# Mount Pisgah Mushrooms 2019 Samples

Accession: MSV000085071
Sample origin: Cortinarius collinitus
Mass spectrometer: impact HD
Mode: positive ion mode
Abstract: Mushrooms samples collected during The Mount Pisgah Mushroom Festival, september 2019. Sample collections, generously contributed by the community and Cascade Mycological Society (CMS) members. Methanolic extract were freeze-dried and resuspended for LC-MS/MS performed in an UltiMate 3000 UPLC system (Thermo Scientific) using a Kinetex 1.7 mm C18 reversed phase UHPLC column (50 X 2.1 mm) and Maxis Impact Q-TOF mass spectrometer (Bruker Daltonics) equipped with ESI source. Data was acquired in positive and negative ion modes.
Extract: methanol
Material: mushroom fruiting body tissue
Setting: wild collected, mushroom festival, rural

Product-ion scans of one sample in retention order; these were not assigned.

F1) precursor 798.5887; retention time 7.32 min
184.0546 → 61
285.2302 → 17
286.2302 → 4
337.2643 → 18
365.0957 → 4
415.2758 → 5
457.2300 → 7
547.4726 → 10
613.4795 → 5
695.5293 → 16
696.5235 → 8
709.5018 → 18
710.5063 → 13
711.5178 → 100
712.5223 → 49
713.5287 → 12
736.6087 → 7
737.6188 → 8
739.5137 → 14
795.5599 → 6
796.5741 → 12
798.5873 → 79

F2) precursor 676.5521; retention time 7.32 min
81.0400 → 11
109.0736 → 14
121.0768 → 13
135.0930 → 27
179.1232 → 100
191.1622 → 14
235.1560 → 11
277.2021 → 93
278.2073 → 15
329.2838 → 29
337.2659 → 60
338.2684 → 19
351.2426 → 43
365.2244 → 13
575.5052 → 17
613.4845 → 92
614.4817 → 32
615.4813 → 10
617.4825 → 10
673.4989 → 63
674.5031 → 32
674.6078 → 40

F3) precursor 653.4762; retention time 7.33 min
282.2663 → 1
317.1979 → 21
318.2018 → 4
337.2646 → 3
373.2265 → 7
374.2316 → 2
638.6053 → 1
651.4931 → 1
653.4758 → 100

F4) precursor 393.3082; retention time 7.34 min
69.0379 → 5
81.0395 → 5
83.0552 → 7
169.0792 → 5
171.0948 → 7
173.0772 → 6
183.0958 → 8
197.1152 → 6
214.1187 → 5
215.1259 → 7
223.1311 → 6
224.1381 → 8
225.1480 → 5
241.1467 → 6
249.1525 → 5
253.1466 → 25
254.1493 → 8
267.1628 → 11
268.1690 → 100
269.1711 → 38
270.1815 → 6
393.3073 → 50

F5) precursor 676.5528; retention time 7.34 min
149.1112 → 14
152.0949 → 13
179.1234 → 44
232.1878 → 17
277.2067 → 67
278.2065 → 22
329.2852 → 40
337.2673 → 67
338.2668 → 29
351.2501 → 18
365.0939 → 20
365.2212 → 23
373.2309 → 13
575.5069 → 31
576.5034 → 19
577.5203 → 14
613.4863 → 55
614.4769 → 33
615.4853 → 12
673.4987 → 100
674.5095 → 56
674.6119 → 73

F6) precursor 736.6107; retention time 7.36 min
144.0786 → 2
236.1339 → 13
237.1373 → 2
456.3636 → 6
457.3660 → 2
474.3749 → 39
475.3784 → 11
476.3813 → 2
480.3646 → 5
481.3652 → 1
498.3752 → 15
499.3781 → 5
720.5804 → 2
736.6101 → 100

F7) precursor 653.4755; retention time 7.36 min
264.2559 → 1
282.2652 → 1
300.2787 → 1
317.1977 → 12
318.2007 → 2
337.2638 → 1
373.2281 → 3
374.2317 → 1
638.6072 → 1
651.4929 → 1
653.4748 → 100

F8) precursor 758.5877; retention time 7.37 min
184.0541 → 100
185.0571 → 7
236.1347 → 3
337.2646 → 3
393.2936 → 3
498.3781 → 15
499.3761 → 4
575.5050 → 7
599.4980 → 8
613.4816 → 3
671.5222 → 86
672.5250 → 44
673.5297 → 8
684.5523 → 17
685.5596 → 8
758.5912 → 68

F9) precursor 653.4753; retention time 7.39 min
264.2547 → 1
282.2678 → 2
300.2790 → 1
310.2970 → 1
317.1984 → 24
318.2017 → 4
319.2102 → 1
327.3272 → 1
337.2649 → 2
373.2266 → 6
374.2282 → 2
620.6014 → 1
638.6066 → 2
650.4899 → 1
651.4974 → 1
653.4752 → 100

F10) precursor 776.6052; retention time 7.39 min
184.0539 → 6
236.1336 → 8
480.3655 → 6
496.3600 → 16
497.3633 → 4
498.3755 → 26
499.3800 → 7
512.3559 → 8
758.5952 → 100
759.5986 → 55
760.6000 → 13
774.5897 → 44
776.5999 → 9

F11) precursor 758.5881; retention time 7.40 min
184.0539 → 100
185.0567 → 4
393.2916 → 3
415.2736 → 4
498.3766 → 15
599.5043 → 6
671.5232 → 89
672.5249 → 33
673.5278 → 9
684.5547 → 15
685.5549 → 6
758.5925 → 60

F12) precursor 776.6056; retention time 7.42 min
184.0539 → 7
236.1344 → 8
478.3504 → 3
480.3632 → 4
496.3609 → 13
497.3617 → 5
498.3750 → 30
499.3774 → 7
512.3559 → 10
513.3579 → 4
758.5958 → 100
759.5986 → 52
760.6032 → 12
774.5920 → 62
776.5967 → 11

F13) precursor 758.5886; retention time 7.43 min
184.0536 → 92
185.0579 → 4
393.2911 → 3
415.2769 → 7
498.3732 → 17
499.3763 → 5
575.5013 → 5
599.5007 → 6
671.5215 → 100
672.5250 → 45
673.5275 → 14
684.5547 → 17
685.5588 → 7
758.5903 → 75

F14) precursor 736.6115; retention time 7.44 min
144.0792 → 3
236.1344 → 14
237.1386 → 1
456.3635 → 6
457.3692 → 2
474.3751 → 39
475.3785 → 12
476.3824 → 2
480.3653 → 5
498.3763 → 16
499.3795 → 5
637.4807 → 1
720.5770 → 3
721.5817 → 1
733.4420 → 2
736.6108 → 100

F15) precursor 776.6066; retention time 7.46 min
184.0533 → 8
236.1334 → 12
480.3645 → 5
496.3593 → 16
497.3614 → 5
498.3755 → 32
499.3806 → 14
512.3577 → 17
513.3608 → 4
758.5964 → 100
759.5995 → 56
760.6047 → 13
774.5891 → 93
776.5994 → 16

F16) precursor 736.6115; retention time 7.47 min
144.0786 → 1
162.0913 → 1
236.1343 → 13
237.1358 → 2
456.3640 → 5
457.3659 → 2
474.3752 → 40
475.3790 → 12
476.3818 → 2
480.3652 → 4
481.3654 → 2
498.3756 → 15
499.3794 → 4
637.4818 → 2
720.5808 → 3
721.5792 → 2
733.4406 → 2
736.6113 → 100

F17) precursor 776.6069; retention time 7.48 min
184.0530 → 7
236.1337 → 8
480.3660 → 6
496.3615 → 12
498.3766 → 28
499.3797 → 7
512.3570 → 18
513.3629 → 4
597.4848 → 4
758.5967 → 78
759.6000 → 42
760.6039 → 10
774.5919 → 100
776.5999 → 14

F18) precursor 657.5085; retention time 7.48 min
319.2145 → 4
321.2289 → 4
337.2658 → 4
375.2470 → 3
594.5065 → 8
595.5104 → 2
654.4811 → 2
655.4908 → 72
657.5081 → 100

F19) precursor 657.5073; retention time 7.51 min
319.2137 → 8
375.2438 → 3
655.4911 → 100
657.5067 → 67

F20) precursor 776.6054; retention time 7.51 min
184.0542 → 4
236.1337 → 8
299.2437 → 3
337.2630 → 4
480.3644 → 4
496.3596 → 8
497.2683 → 6
498.3761 → 23
499.3790 → 8
512.3547 → 19
513.3578 → 6
535.2844 → 8
536.2882 → 3
601.4791 → 3
758.5967 → 62
759.6006 → 35
760.6008 → 8
774.5909 → 100
776.5974 → 13

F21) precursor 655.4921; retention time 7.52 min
95.0595 → 1
121.0788 → 1
135.0917 → 1
163.1269 → 1
191.1585 → 1
243.1967 → 1
261.2073 → 3
313.2652 → 1
319.2134 → 12
320.2171 → 1
335.2475 → 3
336.2518 → 1
337.2623 → 3
339.2802 → 4
340.2867 → 1
375.2427 → 4
376.2461 → 2
594.5062 → 2
599.5005 → 1
600.5043 → 1
653.4747 → 3
655.4909 → 100

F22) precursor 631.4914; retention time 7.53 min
95.0567 → 1
135.0937 → 2
191.1620 → 1
301.2041 → 1
313.2619 → 4
314.2663 → 2
319.2136 → 8
320.2190 → 3
337.2632 → 3
353.2572 → 2
365.0983 → 3
375.2438 → 8
376.2463 → 1
574.4809 → 2
615.4971 → 3
628.4661 → 2
629.4762 → 36
629.5602 → 2
631.4908 → 100

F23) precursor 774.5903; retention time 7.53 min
184.0538 → 7
236.1335 → 11
299.2484 → 9
337.2634 → 9
365.0971 → 2
480.3677 → 5
481.3664 → 3
494.3452 → 2
496.3601 → 7
497.2683 → 3
497.3655 → 3
498.3750 → 27
499.3803 → 6
512.3558 → 19
513.3611 → 7
535.2845 → 4
561.4838 → 4
758.5965 → 51
759.5984 → 29
760.6087 → 6
772.5865 → 3
774.5915 → 100

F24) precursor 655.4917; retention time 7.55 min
95.0555 → 1
107.0574 → 1
163.1269 → 1
243.1942 → 1
261.2076 → 1
319.2143 → 7
320.2177 → 2
335.2498 → 1
337.2666 → 1
338.2682 → 1
339.2795 → 3
340.2836 → 1
375.2469 → 3
376.2459 → 1
652.5013 → 1
653.4848 → 1
655.4911 → 100

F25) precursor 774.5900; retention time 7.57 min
144.0791 → 3
184.0539 → 4
236.1346 → 8
365.1003 → 2
480.3629 → 5
494.3445 → 2
496.3575 → 6
498.3740 → 26
499.3795 → 5
512.3552 → 16
513.3608 → 5
514.3635 → 2
655.4940 → 3
685.5363 → 2
687.4971 → 2
758.5936 → 37
759.5994 → 19
760.6043 → 4
771.5496 → 2
771.6212 → 2
772.5953 → 3
774.5908 → 100

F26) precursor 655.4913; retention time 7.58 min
319.2134 → 10
320.2162 → 2
337.2635 → 1
339.2789 → 1
375.2435 → 4
376.2436 → 1
655.4907 → 100

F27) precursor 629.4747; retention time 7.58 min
109.0731 → 1
163.0898 → 1
227.1116 → 1
261.2063 → 1
279.2202 → 1
282.2650 → 1
299.2925 → 1
301.2023 → 1
313.2607 → 2
317.1971 → 7
318.2061 → 1
319.2092 → 1
337.2640 → 4
353.2630 → 1
365.0979 → 3
366.1028 → 1
373.2267 → 4
374.2349 → 1
615.4979 → 2
616.5111 → 1
627.5235 → 1
629.4751 → 100

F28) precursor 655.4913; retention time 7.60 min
317.1983 → 1
319.2136 → 17
320.2162 → 3
337.2637 → 4
338.2658 → 1
339.2789 → 1
353.2580 → 1
359.2460 → 1
373.2232 → 1
375.2426 → 9
376.2462 → 1
653.4675 → 1
655.4909 → 100

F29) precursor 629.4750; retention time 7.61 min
109.0757 → 1
123.0926 → 1
179.1247 → 1
191.0848 → 1
237.0899 → 1
277.2042 → 1
279.2187 → 1
313.2614 → 3
314.2633 → 1
317.1985 → 20
318.2000 → 3
337.2627 → 1
339.2788 → 1
365.0963 → 4
373.2266 → 11
374.2269 → 2
491.3067 → 1
615.5012 → 1
627.3720 → 1
627.4480 → 1
627.5334 → 2
629.4742 → 100

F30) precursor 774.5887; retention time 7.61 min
184.0532 → 6
236.1349 → 8
365.0949 → 5
480.3669 → 7
496.3603 → 5
498.3746 → 21
499.3777 → 7
512.3559 → 18
513.3534 → 4
573.4816 → 2
615.4954 → 2
655.4877 → 3
685.5276 → 2
688.5009 → 2
753.6069 → 2
758.5936 → 36
759.5988 → 15
760.6152 → 2
771.5408 → 3
771.6085 → 2
772.5991 → 4
774.5889 → 100

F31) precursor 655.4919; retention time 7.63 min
81.0400 → 1
95.0580 → 2
109.0755 → 1
175.0115 → 1
191.1591 → 1
255.1024 → 1
277.2009 → 2
317.1992 → 13
318.2014 → 2
319.2151 → 7
320.2173 → 2
337.2618 → 2
339.2802 → 1
340.2833 → 1
365.0999 → 2
373.2274 → 4
374.2288 → 1
375.2427 → 6
376.2511 → 2
652.5046 → 1
653.4829 → 2
655.4910 → 100

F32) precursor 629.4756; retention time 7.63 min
93.0418 → 1
123.0186 → 1
179.1207 → 1
191.0095 → 1
191.1579 → 1
277.2069 → 1
310.3045 → 1
313.2673 → 1
317.1981 → 14
318.2007 → 3
339.2812 → 1
365.0961 → 4
366.1014 → 1
373.2250 → 3
374.2304 → 1
493.3488 → 1
571.4978 → 1
585.5417 → 1
626.4042 → 1
627.4626 → 2
627.5291 → 1
629.4749 → 100

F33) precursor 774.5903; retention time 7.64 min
184.0556 → 4
236.1330 → 7
365.1013 → 4
480.3631 → 3
494.3475 → 4
496.3620 → 3
498.3769 → 21
499.3794 → 7
512.3556 → 16
513.3552 → 5
514.3615 → 2
597.4865 → 2
619.4759 → 2
685.5102 → 2
687.5035 → 4
758.5961 → 27
759.5975 → 13
760.6005 → 4
771.5387 → 2
771.6105 → 3
772.6102 → 6
774.5921 → 100

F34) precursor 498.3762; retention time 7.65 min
144.0806 → 5
236.1336 → 100
237.1373 → 6
365.0982 → 4
479.4917 → 4
480.3631 → 13
481.3673 → 5
496.5134 → 4
498.3757 → 63

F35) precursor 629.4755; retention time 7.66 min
109.0424 → 1
176.0478 → 2
183.0431 → 1
221.1057 → 2
313.2637 → 5
317.2004 → 26
318.2020 → 8
325.2021 → 2
333.1941 → 1
339.1931 → 1
351.2421 → 1
365.0992 → 6
373.2291 → 9
374.2243 → 2
381.1375 → 1
492.3148 → 1
585.5251 → 2
627.3185 → 2
627.3694 → 1
627.4642 → 4
627.5239 → 5
629.4765 → 100

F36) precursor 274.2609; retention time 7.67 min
88.0476 → 7
91.0222 → 5
102.0629 → 4
106.0588 → 7
107.0562 → 2
131.0618 → 3
143.0632 → 2
212.2210 → 2
218.0914 → 3
230.1236 → 3
230.2359 → 4
254.2324 → 3
256.2495 → 20
272.1424 → 4
274.2610 → 100

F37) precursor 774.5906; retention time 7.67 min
184.0543 → 4
236.1338 → 9
365.0963 → 2
480.3673 → 5
494.3429 → 3
495.3442 → 2
496.3576 → 2
498.3765 → 25
499.3833 → 6
512.3555 → 13
513.3580 → 6
685.5414 → 3
686.5504 → 2
687.5014 → 5
688.5148 → 2
758.5958 → 22
759.6001 → 8
760.6032 → 3
771.5467 → 3
771.6135 → 3
772.6175 → 5
774.5909 → 100

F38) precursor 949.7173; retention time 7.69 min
122.0710 → 1
319.2098 → 1
595.4760 → 1
653.4767 → 11
654.4752 → 4
655.4998 → 1
791.5315 → 1
792.5397 → 1
813.5109 → 7
814.5253 → 2
815.5161 → 1
874.7076 → 1
947.6667 → 1
949.7161 → 100

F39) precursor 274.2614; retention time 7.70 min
70.0357 → 2
88.0464 → 9
102.0644 → 5
106.0605 → 7
117.0478 → 2
148.0650 → 2
155.0612 → 2
179.0674 → 2
191.0649 → 4
204.0750 → 3
205.0902 → 2
218.0905 → 3
230.1275 → 3
230.2301 → 2
254.2320 → 3
256.2477 → 14
257.2538 → 4
274.2610 → 100

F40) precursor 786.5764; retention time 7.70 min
109.0743 → 4
184.0534 → 24
239.2197 → 7
245.2150 → 4
263.2239 → 13
313.2629 → 100
314.2659 → 20
337.2635 → 77
338.2671 → 19
483.2899 → 4
507.2889 → 5
511.2854 → 27
535.2838 → 44
536.2856 → 4
575.5008 → 42
576.5051 → 24
577.5098 → 5
615.4964 → 15
616.4999 → 4
696.5286 → 4
783.5820 → 6
784.5970 → 5

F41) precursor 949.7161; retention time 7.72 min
149.1090 → 1
319.2134 → 1
596.4706 → 1
653.4794 → 11
654.4810 → 5
655.4889 → 1
791.5356 → 1
813.5159 → 3
814.5150 → 2
815.5192 → 1
874.7051 → 2
875.7112 → 2
876.7122 → 1
949.7167 → 100

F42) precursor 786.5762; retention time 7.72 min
109.0748 → 4
184.0550 → 22
239.2228 → 8
245.2099 → 5
263.2250 → 14
313.2632 → 100
314.2657 → 24
337.2645 → 88
338.2669 → 27
339.2701 → 4
483.2843 → 4
507.2896 → 4
511.2861 → 27
512.2860 → 4
535.2852 → 47
536.2875 → 5
575.5033 → 51
576.5057 → 20
577.5093 → 4
615.4948 → 15
657.5087 → 4
784.5881 → 4

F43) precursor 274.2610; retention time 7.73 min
88.0470 → 13
102.0631 → 5
105.0435 → 2
106.0578 → 6
135.0594 → 2
212.2213 → 3
218.0889 → 2
230.1247 → 6
230.2323 → 3
254.2312 → 3
255.2364 → 3
256.2480 → 18
258.1443 → 2
274.2614 → 100

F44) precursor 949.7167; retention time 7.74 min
149.1115 → 1
319.2137 → 2
595.4723 → 1
653.4774 → 13
654.4776 → 4
655.4846 → 2
813.5103 → 1
814.5129 → 1
874.7165 → 1
947.6995 → 1
949.7162 → 100

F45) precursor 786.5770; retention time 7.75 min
137.1059 → 4
184.0543 → 100
185.0541 → 6
313.2622 → 40
314.2685 → 6
337.2639 → 43
338.2669 → 8
511.2900 → 12
535.2903 → 17
536.2917 → 6
575.5043 → 26
576.5059 → 4
615.5006 → 6
647.4651 → 6
696.5238 → 9
697.5453 → 7
698.5365 → 4
699.5485 → 6
701.5002 → 5
783.5882 → 12
783.6448 → 5
784.5900 → 17

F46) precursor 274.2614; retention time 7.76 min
88.0459 → 13
102.0653 → 4
105.0436 → 3
106.0591 → 10
165.1265 → 3
184.9710 → 3
230.1235 → 6
230.2386 → 3
233.1162 → 5
254.2352 → 3
256.2494 → 20
257.2560 → 6
272.2502 → 3
274.2606 → 100

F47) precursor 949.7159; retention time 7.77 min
161.1095 → 1
187.1247 → 1
243.1985 → 1
274.2666 → 1
317.2034 → 1
364.1547 → 1
365.1047 → 2
366.0997 → 1
541.3027 → 1
653.4805 → 15
654.4793 → 7
655.4797 → 3
780.5498 → 1
837.5876 → 1
878.7163 → 1
946.6793 → 1
947.7048 → 6
949.7161 → 100

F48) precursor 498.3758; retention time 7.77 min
144.0793 → 5
236.1339 → 100
237.1361 → 13
365.0954 → 14
408.4127 → 5
480.3647 → 17
498.3751 → 74

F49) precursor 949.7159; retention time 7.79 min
149.1088 → 2
317.1969 → 1
319.2180 → 1
365.1066 → 1
366.0999 → 1
651.4573 → 1
653.4771 → 14
654.4808 → 6
655.4810 → 1
657.5114 → 1
667.4797 → 1
759.6060 → 1
780.5409 → 1
875.7092 → 1
945.7598 → 1
946.6424 → 1
946.7061 → 1
947.5278 → 1
947.7013 → 13
948.2158 → 1
949.7177 → 100

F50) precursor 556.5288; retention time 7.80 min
252.2544 → 23
253.2574 → 4
256.2501 → 7
264.2555 → 100
265.2547 → 20
282.2666 → 35
283.2706 → 10
300.2777 → 19
301.2859 → 3
318.2874 → 8
365.0928 → 4
520.5073 → 5
538.5170 → 23
539.5189 → 8

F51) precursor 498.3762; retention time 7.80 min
144.0813 → 10
162.0921 → 7
236.1343 → 100
237.1355 → 13
238.1349 → 4
365.0971 → 11
408.4177 → 5
480.3623 → 25
481.3618 → 4
495.2794 → 5
498.3768 → 82

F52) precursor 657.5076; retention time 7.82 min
122.0714 → 1
176.0505 → 1
197.0590 → 1
209.1702 → 1
262.2394 → 1
282.2696 → 1
319.2122 → 1
321.2288 → 4
322.2332 → 1
337.2659 → 2
359.2426 → 1
365.0963 → 2
377.2545 → 1
378.2670 → 1
445.2688 → 1
460.2905 → 5
461.2979 → 1
655.3875 → 1
655.4302 → 4
655.4930 → 3
655.5651 → 1
657.5079 → 100

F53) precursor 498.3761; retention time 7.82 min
144.0780 → 5
236.1339 → 100
237.1378 → 15
365.0968 → 15
408.4152 → 5
479.4955 → 3
480.3634 → 9
481.3671 → 7
498.3752 → 73

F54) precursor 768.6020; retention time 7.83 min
132.0789 → 30
236.1348 → 50
323.1843 → 11
365.0974 → 33
456.3638 → 26
474.3750 → 85
475.3815 → 31
494.3386 → 13
498.3779 → 15
512.3542 → 26
631.4928 → 13
685.5351 → 11
734.5985 → 62
735.6017 → 31
736.6066 → 15
750.5886 → 100
751.5912 → 56
752.5891 → 15
765.6475 → 32
766.5767 → 20
766.6522 → 21
768.6049 → 60

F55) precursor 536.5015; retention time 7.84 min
94.0354 → 4
105.0453 → 6
192.9892 → 5
237.0973 → 4
250.2429 → 7
251.2396 → 4
256.2479 → 5
262.2391 → 100
263.2412 → 27
264.2509 → 3
280.2509 → 27
281.2598 → 4
282.2669 → 26
283.2710 → 5
311.2770 → 4
365.0983 → 21
366.1053 → 8
406.3959 → 4
493.4628 → 3
518.4889 → 6
533.3136 → 3
533.3801 → 4

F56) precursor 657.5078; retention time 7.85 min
109.0750 → 1
132.0781 → 1
133.9930 → 1
175.0135 → 1
175.1302 → 1
176.0445 → 1
184.9580 → 1
191.1572 → 1
209.1700 → 1
227.1831 → 1
319.2115 → 1
321.2324 → 8
322.2278 → 1
325.1978 → 1
337.2660 → 1
339.1826 → 1
365.0961 → 2
377.2566 → 3
655.3586 → 1
655.4893 → 2
655.5822 → 2
657.5076 → 100

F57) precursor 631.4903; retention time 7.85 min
97.0364 → 1
123.0228 → 1
135.0955 → 1
176.0446 → 1
313.2601 → 2
319.2116 → 3
320.2176 → 1
365.0955 → 2
375.2368 → 3
501.1851 → 1
507.3626 → 1
585.5235 → 1
628.3380 → 1
628.4910 → 1
628.7575 → 2
629.0884 → 2
629.3680 → 2
629.4460 → 2
629.5090 → 2
629.5541 → 6
631.4905 → 100

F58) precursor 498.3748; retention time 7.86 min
144.0790 → 7
204.0411 → 3
236.1336 → 100
237.1364 → 14
365.0948 → 11
408.4129 → 5
480.3672 → 21
481.3713 → 8
496.5150 → 3
498.3747 → 80

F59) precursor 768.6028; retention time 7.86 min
132.0786 → 15
236.1339 → 32
365.0966 → 16
456.3617 → 14
474.3750 → 81
475.3766 → 20
512.3544 → 22
638.4978 → 11
680.5103 → 12
685.5381 → 9
733.5743 → 11
734.5917 → 49
735.5969 → 36
736.6002 → 9
750.5895 → 100
751.5967 → 44
752.6017 → 11
765.5129 → 9
765.6486 → 34
766.5734 → 16
766.6429 → 12
768.5970 → 66

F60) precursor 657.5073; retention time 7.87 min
97.0759 → 1
112.8683 → 1
134.9770 → 1
176.0477 → 1
181.0635 → 1
184.9592 → 1
296.9158 → 1
319.2128 → 1
321.2292 → 12
322.2349 → 2
337.2649 → 3
339.2806 → 1
365.0963 → 2
375.2443 → 1
377.2590 → 4
378.2647 → 1
433.2857 → 1
654.4990 → 1
655.2690 → 1
655.4846 → 1
655.5796 → 1
657.5073 → 100
